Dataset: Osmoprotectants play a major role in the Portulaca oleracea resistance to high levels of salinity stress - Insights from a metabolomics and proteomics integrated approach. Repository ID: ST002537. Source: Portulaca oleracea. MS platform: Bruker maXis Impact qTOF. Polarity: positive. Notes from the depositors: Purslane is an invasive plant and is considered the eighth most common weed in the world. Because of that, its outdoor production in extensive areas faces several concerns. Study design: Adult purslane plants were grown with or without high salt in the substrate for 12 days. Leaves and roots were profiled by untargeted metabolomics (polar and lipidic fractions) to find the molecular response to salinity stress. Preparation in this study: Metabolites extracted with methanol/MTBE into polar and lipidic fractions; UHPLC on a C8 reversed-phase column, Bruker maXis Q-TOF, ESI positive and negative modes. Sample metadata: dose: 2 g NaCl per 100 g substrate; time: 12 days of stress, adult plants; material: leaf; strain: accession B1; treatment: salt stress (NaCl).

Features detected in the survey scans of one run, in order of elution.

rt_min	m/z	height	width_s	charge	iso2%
1.53	377.326	9.6e2	22	-	-
1.53	433.331	9.2e2	20	-	-
1.53	725.562	9.2e2	6	-	-
1.54	954.682	8.0e2	5	-	-
1.55	360.323	9.6e2	10	-	-
1.56	299.873	1.0e3	22	-	-
1.56	363.310	7.9e2	8	-	-
1.56	359.316	7.8e2	5	-	-
1.56	424.363	7.7e2	7	-	-
1.57	372.884	9.5e2	15	-	-
1.57	661.815	7.8e2	6	-	-
1.58	809.575	1.0e3	16	-	-
1.58	319.284	9.1e2	4	-	-
1.58	786.490	9.1e2	4	-	-
1.58	301.214	8.3e2	5	-	-
1.58	664.466	7.8e2	4	-	-
1.58	331.284	1.2e3	5	-	-
1.58	780.555	1.1e3	6	-	-
1.59	313.274	1.2e3	11	-	-
1.59	518.368	1.1e3	4	-	-
1.59	828.538	1.1e3	4	-	-
1.59	295.920	9.8e2	16	-	-
1.59	814.514	9.1e2	4	-	-
1.59	778.230	8.2e2	8	-	-
1.59	415.271	8.1e2	3	-	-
1.60	324.153	8.2e2	14	-	-
1.61	489.806	1.1e3	16	-	-
1.61	345.136	8.6e2	5	-	-
1.61	440.871	7.6e2	3	-	-
1.63	320.233	9.8e2	3	-	-
1.63	681.494	8.4e2	16	-	-
1.63	509.848	1.1e3	8	-	-
1.63	306.894	8.9e2	9	-	-
1.63	378.900	7.6e2	21	-	-
1.65	379.282	1.0e3	4	-	-
1.65	433.330	9.2e2	8	-	-
1.67	806.541	1.3e3	4	-	-
1.67	585.422	1.0e3	6	-	-
1.68	797.578	1.4e3	7	-	-
1.68	408.309	1.0e3	7	-	-
1.68	424.283	1.1e3	7	-	-
1.68	815.527	1.0e3	7	-	-
1.68	359.316	9.2e2	5	-	-
1.68	385.378	9.0e2	6	-	-
1.68	789.514	8.3e2	2	-	-
1.69	490.859	1.1e3	25	-	-
1.70	362.926	1.3e3	48	-	-
1.70	856.523	1.0e3	4	-	-
1.70	362.867	9.4e2	5	-	-
1.70	520.354	8.3e2	7	-	-
1.70	804.538	7.5e2	6	-	-
1.72	839.101	8.0e2	4	-	-
1.72	377.326	7.8e2	2	-	-
1.73	624.409	1.1e3	4	-	-
1.73	604.835	9.6e2	24	-	-
1.73	341.306	8.5e2	9	-	-
1.73	1521.970	1.2e3	13	-	-
1.73	306.894	8.5e2	3	-	-
1.73	642.801	8.4e2	5	-	-
1.74	299.873	1.1e3	21	-	-
1.74	720.189	8.5e2	4	-	-
1.75	623.408	1.4e3	10	-	-
1.75	424.896	1.0e3	32	-	-
1.75	781.061	8.0e2	4	-	-
1.75	415.272	7.2e2	3	-	-
1.76	1012.725	7.8e2	7	-	-
1.77	814.556	9.9e2	16	-	-
1.77	334.309	8.2e2	4	-	-
1.77	430.887	7.2e2	5	-	-
1.78	1222.990	8.9e2	13	-	-
1.78	798.565	1.0e3	10	-	-
1.78	430.908	8.3e2	3	-	-
1.80	509.849	1.0e3	40	-	-
1.80	336.929	8.2e2	6	-	-
1.80	814.520	7.7e2	3	-	-
1.81	909.535	1.4e3	5	1	46
1.81	722.514	1.1e3	4	-	-
1.81	720.190	1.0e3	12	-	-
1.82	371.228	1.0e3	7	-	-
1.82	379.318	9.7e2	3	-	-
1.82	788.543	7.7e2	5	-	-
1.83	700.842	1.0e3	17	-	-
1.83	813.510	9.2e2	6	-	-
1.83	817.543	8.4e2	3	-	-
1.83	868.622	7.6e2	3	-	-
1.83	808.555	9.1e2	4	-	-
1.83	816.923	7.3e2	4	-	-
1.83	836.274	7.3e2	3	-	-
1.84	858.538	1.1e3	3	-	-
1.84	809.574	1.1e3	17	-	-
1.85	353.265	1.2e3	7	-	-
1.85	867.620	1.1e3	16	-	-
1.86	301.212	1.2e3	6	-	-
1.86	397.271	1.1e3	11	-	-
1.88	331.922	9.3e2	30	-	-
1.88	293.284	1.4e3	6	-	-
1.88	341.305	9.8e2	9	-	-
1.88	327.078	9.4e2	8	-	-
1.90	348.266	9.9e2	4	-	-
1.90	300.202	8.0e2	8	-	-
